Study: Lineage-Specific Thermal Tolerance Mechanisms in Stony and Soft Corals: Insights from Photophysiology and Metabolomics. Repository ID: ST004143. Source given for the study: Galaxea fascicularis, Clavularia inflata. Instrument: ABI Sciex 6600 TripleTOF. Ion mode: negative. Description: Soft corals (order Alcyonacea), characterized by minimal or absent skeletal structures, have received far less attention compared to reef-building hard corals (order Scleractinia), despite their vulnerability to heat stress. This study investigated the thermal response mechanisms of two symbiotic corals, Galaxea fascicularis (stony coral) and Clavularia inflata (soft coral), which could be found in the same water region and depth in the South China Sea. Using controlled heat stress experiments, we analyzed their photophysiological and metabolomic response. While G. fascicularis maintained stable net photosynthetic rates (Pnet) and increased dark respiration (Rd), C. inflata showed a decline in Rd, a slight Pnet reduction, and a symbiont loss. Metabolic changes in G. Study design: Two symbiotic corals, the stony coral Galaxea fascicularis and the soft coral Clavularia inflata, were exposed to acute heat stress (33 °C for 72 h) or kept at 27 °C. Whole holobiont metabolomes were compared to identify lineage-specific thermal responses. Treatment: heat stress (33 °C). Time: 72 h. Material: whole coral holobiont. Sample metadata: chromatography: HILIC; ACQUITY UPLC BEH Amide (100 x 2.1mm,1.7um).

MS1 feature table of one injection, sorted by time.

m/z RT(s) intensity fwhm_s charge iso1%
830.287 119 9.2e5 5 - -
121.052 119 7.6e5 46 - -
173.047 119 7.4e5 7 - -
249.186 119 6.9e5 4 - -
664.428 120 4.5e6 6 1 38
79.957 120 2.8e6 12 - -
633.215 120 2.4e6 6 - -
242.070 120 2.3e6 8 - -
118.965 120 1.3e6 24 - -
787.282 120 9.3e5 5 - -
341.902 120 9.0e5 13 - -
623.363 120 8.4e5 8 - -
72.009 120 7.8e5 71 - -
83.001 120 6.1e5 20 - -
740.569 120 4.2e6 6 1 40
572.417 120 4.1e6 7 1 37
623.413 120 3.8e6 7 1 39
300.087 120 2.1e6 11 - -
603.423 120 1.7e6 6 - -
550.412 120 8.9e5 4 - -
185.058 120 7.8e5 8 - -
628.326 120 6.7e5 5 - -
596.394 121 4.2e6 8 1 44
762.529 121 2.6e6 6 1 40
830.565 121 2.1e6 7 - -
80.729 121 1.5e6 3 - -
202.072 121 1.3e6 9 - -
227.067 121 1.0e6 7 - -
138.023 121 1.0e6 7 - -
536.308 121 9.3e5 11 - -
419.208 121 9.0e5 9 - -
241.067 121 9.0e5 8 - -
129.989 121 8.2e5 16 - -
333.171 121 7.8e5 5 - -
570.401 122 5.5e6 5 1 40
822.500 122 2.4e6 5 1 44
606.422 122 2.4e6 6 1 38
197.118 122 1.3e6 5 - -
631.418 122 1.3e6 5 - -
636.399 122 1.0e6 5 - -
258.065 122 1.0e6 6 - -
786.575 122 9.4e5 7 - -
789.548 122 8.4e5 6 - -
471.075 122 8.2e5 3 - -
866.514 122 7.3e5 13 - -
139.015 122 6.5e5 7 - -
129.056 122 6.0e5 11 - -
589.407 122 9.0e6 5 1 33
953.527 122 1.8e6 17 - -
632.414 122 1.6e6 6 - -
321.171 122 1.6e6 18 - -
592.407 122 1.4e6 5 - -
593.404 122 1.2e6 4 - -
630.434 122 1.0e6 5 - -
147.031 122 9.5e5 35 - -
708.419 122 8.2e5 3 - -
616.419 122 7.5e5 5 - -
90.010 123 7.0e6 38 - -
544.386 123 5.2e6 6 1 33
315.197 123 2.4e6 18 - -
766.539 123 1.8e6 22 1 50
677.369 123 1.7e6 10 1 43
94.013 123 9.6e5 81 - -
628.401 123 8.7e5 4 - -
366.200 123 8.7e5 28 - -
181.052 123 8.6e5 50 - -
348.190 123 7.9e5 27 - -
115.015 123 6.8e5 5 - -
200.986 124 6.1e6 20 - -
132.045 124 3.1e6 17 - -
135.045 124 3.0e6 7 - -
150.056 124 2.7e6 17 - -
120.020 124 2.1e6 92 - -
748.516 124 1.5e6 5 - -
297.171 124 1.4e6 5 - -
216.981 124 1.4e6 56 - -
279.160 124 1.3e6 5 - -
297.244 124 1.0e6 28 - -
233.118 124 8.9e5 40 - -
88.015 124 8.8e5 50 - -
159.068 124 8.0e5 33 - -
575.392 124 7.2e5 5 - -
134.895 124 6.9e5 8 - -
195.067 124 6.8e5 15 - -
93.022 124 6.5e5 33 - -
232.009 124 6.3e5 15 - -
149.047 124 6.3e5 7 - -
79.030 124 9.3e6 65 - -
269.212 124 6.1e6 21 1 18
197.013 124 4.1e6 18 - -
246.016 124 3.2e6 17 - -
271.228 124 2.9e6 20 1 18
568.362 124 2.8e6 4 1 36
595.381 124 2.7e6 4 - -
272.078 124 2.2e6 19 - -
137.941 124 1.8e6 50 - -
698.521 124 1.5e6 5 - -
145.016 124 9.4e5 38 - -
165.056 124 8.8e5 15 - -
159.043 124 8.4e5 78 - -
